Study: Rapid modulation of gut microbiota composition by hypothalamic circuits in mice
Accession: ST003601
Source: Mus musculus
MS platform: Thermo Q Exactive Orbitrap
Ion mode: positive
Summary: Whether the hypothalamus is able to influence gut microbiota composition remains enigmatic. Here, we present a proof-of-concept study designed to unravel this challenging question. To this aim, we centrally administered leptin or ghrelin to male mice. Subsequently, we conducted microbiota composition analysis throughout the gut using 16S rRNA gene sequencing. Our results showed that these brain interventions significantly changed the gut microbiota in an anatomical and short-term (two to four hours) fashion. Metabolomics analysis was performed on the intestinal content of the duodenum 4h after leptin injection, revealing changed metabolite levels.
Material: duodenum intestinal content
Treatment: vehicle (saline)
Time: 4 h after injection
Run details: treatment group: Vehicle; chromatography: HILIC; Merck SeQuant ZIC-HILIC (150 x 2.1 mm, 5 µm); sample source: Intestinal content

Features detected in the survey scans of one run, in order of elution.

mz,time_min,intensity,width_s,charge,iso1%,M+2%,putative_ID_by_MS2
132.113,9.09,1.7e6,16,-,-,-,
150.058,9.15,2.1e8,13,1,6,5,Methionine; C5H11NO2S [M+H]+
156.072,9.15,3.1e7,10,-,-,-,
133.032,9.15,1.5e7,10,1,5,-,C5H9O2S+
138.049,9.15,2.1e6,10,-,-,-,
104.053,9.15,1.7e6,10,-,-,-,
162.076,9.15,1.6e6,13,-,-,-,Glutamic acid gamma methyl ester; C6H11NO4 [M+H]+
143.118,9.20,4.8e6,23,-,-,-,C7H15N2O+
102.091,9.20,2.4e6,16,1,5,-,C5H12NO+
162.112,9.25,3.9e8,10,1,8,1,C7H16NO3+
120.102,9.25,4.7e7,13,1,5,-,
141.066,9.25,3.0e6,10,-,-,-,
198.097,9.30,1.2e7,13,1,6,1,
244.093,9.36,3.6e6,10,-,-,-,
112.051,9.36,1.8e6,10,-,-,-,
100.076,9.36,1.7e6,32,-,-,-,
146.092,9.47,2.0e8,10,1,5,2,4-guanidinobutanoic acid; C5H11N3O2 [M+H]+
147.089,9.47,2.1e6,10,-,-,-,
95.060,9.52,8.4e6,26,-,-,-,C5H7N2+
76.076,9.52,8.0e6,13,-,-,-,
189.123,9.52,5.8e6,13,1,8,-,C8H17N2O3+
141.113,9.52,5.0e6,16,-,-,-,
223.108,9.52,2.1e6,13,1,13,-,
72.081,9.52,1.9e6,10,-,-,-,
83.060,9.57,8.1e7,61,1,0,-,
81.045,9.57,2.0e7,29,-,-,-,C4H5N2+
104.107,9.57,1.2e7,19,1,5,-,C5H14NO+
248.149,9.57,5.6e6,19,1,11,-,CAR 4:0;O; C11H21NO5 [M+H]+
101.060,9.57,3.4e6,10,-,-,-,C5H9O2+
100.076,9.57,2.8e6,23,1,7,-,
180.149,9.57,1.8e6,10,-,-,-,
118.086,9.62,4.8e8,13,1,6,-,
177.102,9.62,1.1e8,13,-,-,-,
160.076,9.62,7.1e7,13,-,-,-,
124.100,9.62,7.0e7,13,-,-,-,
130.086,9.62,5.3e6,16,1,6,-,C6H12NO2+
254.161,9.62,2.9e6,10,-,-,-,
123.097,9.62,2.9e6,10,-,-,-,
77.091,9.62,2.6e6,13,-,-,-,
119.083,9.62,1.6e6,13,-,-,-,
141.113,9.73,9.2e6,13,1,7,-,
260.160,9.73,6.4e6,13,1,12,-,C11H22N3O4+
219.134,9.73,5.8e6,13,1,9,-,
246.145,9.73,2.6e6,13,-,-,-,C10H20N3O4+
279.134,9.73,1.8e6,10,1,16,-,C14H19N2O4+
184.064,9.73,1.7e6,10,-,-,-,C5H14NO4S+
253.118,9.79,3.1e6,13,-,-,-,C12H17N2O4+
189.123,9.84,6.6e6,13,1,9,-,
157.097,9.84,6.2e6,13,-,-,-,C7H13N2O2+
158.118,9.84,5.9e6,13,-,-,-,
120.102,9.84,4.0e6,13,-,-,-,
295.129,9.84,2.5e6,16,1,14,-,
100.076,9.84,1.8e6,26,-,-,-,
182.081,9.89,1.8e8,13,1,10,-,Tyrosine; C9H11NO3 [M+H]+
192.108,9.89,2.1e7,9,-,-,-,
136.076,9.89,1.8e7,13,-,-,-,C8H10NO+
131.082,9.89,1.6e7,13,-,-,-,C5H11N2O2+
162.112,9.89,1.6e7,19,1,7,-,C7H16NO3+
165.055,9.89,1.5e7,13,-,-,-,
123.044,9.89,6.8e6,13,-,-,-,
198.097,9.89,2.4e6,16,-,-,-,
118.050,9.95,2.6e6,9,-,-,-,
118.090,10.00,2.0e7,19,1,5,67,
118.121,10.00,8.7e6,9,-,-,-,
130.086,10.00,4.3e6,25,-,-,-,C6H12NO2+
118.079,10.00,3.1e6,19,-,-,-,
140.068,10.00,2.5e6,19,-,-,-,
118.086,10.05,3.3e9,16,1,0,-,
235.165,10.05,3.3e8,12,1,10,1,
119.089,10.05,1.8e8,12,1,2,-,
132.102,10.05,8.1e7,16,-,-,-,
144.102,10.05,2.9e7,16,1,7,-,
352.244,10.05,1.6e7,12,-,-,-,
255.134,10.05,5.2e6,12,-,-,-,
261.181,10.05,3.9e6,12,-,-,-,
236.162,10.05,2.0e6,12,-,-,-,
138.055,10.10,7.9e7,12,1,7,-,
118.090,10.10,1.0e7,19,1,9,6,
118.120,10.10,5.0e6,12,-,-,-,
152.071,10.15,2.1e6,28,-,-,-,C8H10NO2+
116.071,10.21,3.4e8,13,1,0,-,
83.060,10.21,8.6e7,32,-,-,-,
122.084,10.21,8.2e7,9,-,-,-,
81.045,10.21,2.0e7,9,1,6,1,
117.074,10.21,1.9e7,13,-,-,-,
177.135,10.21,1.1e7,9,-,-,-,
121.081,10.21,2.7e6,9,-,-,-,
104.071,10.26,1.8e7,9,-,-,-,
95.060,10.26,9.1e6,31,-,-,-,C5H7N2+
115.087,10.26,4.9e6,9,-,-,-,C5H11N2O+
132.077,10.26,3.6e6,9,-,-,-,
86.096,10.26,2.5e6,31,-,-,-,C5H12N+
81.045,10.31,2.3e7,9,1,5,-,
87.044,10.31,7.4e6,9,-,-,-,
141.113,10.31,5.1e6,9,-,-,-,
90.091,10.31,3.5e6,31,-,-,-,
128.071,10.31,2.3e6,29,-,-,-,C6H10NO2+
104.071,10.36,8.8e7,13,1,4,-,
74.096,10.36,1.7e6,28,-,-,-,
262.128,10.36,1.6e6,16,-,-,-,CAR 4:1;O2; C11H19NO6 [M+H]+
132.102,10.47,1.2e8,32,1,7,-,
83.060,10.47,8.2e7,38,1,5,-,
81.045,10.47,2.3e7,22,-,-,-,
150.058,10.47,1.5e7,47,-,-,-,Methionine; C5H11NO2S [M+H]+
139.119,10.47,1.2e7,44,-,-,-,
166.086,10.47,1.2e7,47,1,11,-,Phenylalanine; C9H11NO2 [M+H]+
95.060,10.47,8.5e6,55,-,-,-,C5H7N2+
124.100,10.47,7.2e6,13,-,-,-,
141.113,10.47,5.2e6,19,1,8,-,
162.107,10.47,4.2e6,16,-,-,-,
86.096,10.47,3.8e6,13,1,5,-,
79.990,10.47,3.4e6,13,-,-,-,
64.016,10.47,2.5e6,16,1,3,-,
120.081,10.47,2.3e6,41,1,8,-,
156.072,10.47,1.8e6,47,-,-,-,
162.113,10.52,6.0e8,19,1,8,1,C7H16NO3+
267.134,10.52,6.1e6,10,-,-,-,
127.050,10.52,5.1e6,13,-,-,-,
126.055,10.52,4.6e6,16,1,8,-,C6H8NO2+
368.094,10.52,4.6e6,10,-,-,-,
127.123,10.52,3.8e6,13,-,-,-,
163.110,10.52,2.1e6,19,-,-,-,
125.938,10.58,2.1e7,13,-,-,-,
146.081,10.58,2.4e6,35,-,-,-,C6H12NO3+
156.042,10.63,3.1e6,13,-,-,-,
79.990,10.68,2.1e8,19,1,3,10,
200.068,10.68,1.4e7,13,1,8,7,
62.060,10.68,4.6e6,10,1,9,-,
79.990,10.74,2.1e8,13,1,2,10,
122.925,10.74,6.3e7,16,1,1,15,
206.886,10.74,2.4e7,16,1,2,22,
290.847,10.74,1.4e7,16,1,3,27,
374.808,10.74,3.6e6,16,-,-,-,
458.770,10.74,2.0e6,16,-,-,-,
79.990,10.79,2.0e8,13,1,3,10,
133.105,10.79,2.0e6,13,-,-,-,
80.993,10.84,5.2e6,22,-,-,-,
126.022,10.95,2.1e8,13,-,-,-,
143.049,10.95,3.9e7,13,-,-,-,
163.978,10.95,2.0e7,13,-,-,-,
81.045,10.95,2.0e7,13,-,-,-,C4H5N2+
128.018,10.95,9.3e6,13,-,-,-,
90.054,10.95,2.3e6,67,-,-,-,
141.113,10.95,2.0e6,45,-,-,-,
103.087,10.95,1.6e6,13,-,-,-,
141.066,11.00,1.7e6,13,-,-,-,
229.155,11.06,1.9e7,19,1,12,-,C11H21N2O3+
132.066,11.06,3.5e6,13,-,-,-,
217.129,11.11,1.2e7,10,-,-,-,
162.076,11.11,2.8e6,45,1,6,-,C6H12NO4+
148.097,11.11,1.9e6,16,-,-,-,
90.055,11.17,6.6e8,16,1,3,-,
120.066,11.17,3.6e7,13,1,4,-,C4H10NO3+
94.062,11.17,1.7e7,13,-,-,-,
125.076,11.17,6.9e6,13,-,-,-,
131.082,11.22,4.0e6,16,1,17,69,
217.155,11.22,2.1e6,10,-,-,-,
132.116,11.22,1.7e6,10,-,-,-,
132.077,11.27,1.6e9,13,1,0,-,
263.146,11.27,1.1e8,13,1,8,-,C8H19N6O4+
83.060,11.27,7.4e7,29,-,-,-,
133.080,11.27,6.8e7,13,1,2,-,
81.045,11.27,2.0e7,22,1,5,1,C4H5N2+
170.033,11.27,2.4e6,16,-,-,-,
118.086,11.32,1.5e7,19,-,-,-,
133.074,11.32,1.4e7,16,1,4,-,
146.081,11.32,1.2e7,109,-,-,-,C6H12NO3+
241.154,11.32,8.6e6,22,1,14,-,C12H21N2O3+
154.059,11.32,5.4e6,16,-,-,-,
132.081,11.32,3.0e6,16,-,-,-,
247.058,11.32,2.6e6,13,-,-,-,
132.084,11.32,2.1e6,16,-,-,-,
74.060,11.38,5.0e6,19,-,-,-,
90.091,11.38,3.5e6,32,-,-,-,
144.102,11.38,3.1e6,13,-,-,-,C7H14NO2+
83.060,11.43,7.8e7,13,-,-,-,
64.016,11.43,6.2e6,13,-,-,-,
105.042,11.43,4.1e6,13,-,-,-,
161.092,11.43,3.9e6,13,-,-,-,C6H13N2O3+
189.123,11.43,1.9e6,10,-,-,-,
110.027,11.49,5.8e6,13,-,-,-,
83.060,11.54,5.5e7,16,1,4,-,
265.112,11.54,3.0e7,16,1,11,4,Thiamine; C12H17N4OS [M]+
148.060,11.54,2.8e7,10,-,-,-,
122.071,11.54,4.9e6,16,1,6,-,
214.006,11.54,2.4e6,10,-,-,-,
130.050,11.54,2.0e6,10,-,-,-,
144.048,11.54,1.7e6,16,1,8,-,
64.016,11.59,1.7e8,6,1,3,-,
90.977,11.59,8.7e7,10,1,1,-,
308.091,11.59,4.7e6,13,1,9,-,
330.073,11.59,4.6e6,10,1,8,-,
352.055,11.59,3.7e6,10,1,11,-,
374.037,11.59,3.3e6,10,-,-,-,
442.024,11.59,1.6e6,10,-,-,-,
105.042,11.65,1.5e8,13,1,5,-,C4H6N2Na+
158.964,11.65,9.0e7,16,1,2,1,
226.951,11.65,8.2e7,16,1,4,1,
294.939,11.65,3.0e7,16,1,4,1,
132.003,11.65,2.9e7,16,1,3,-,
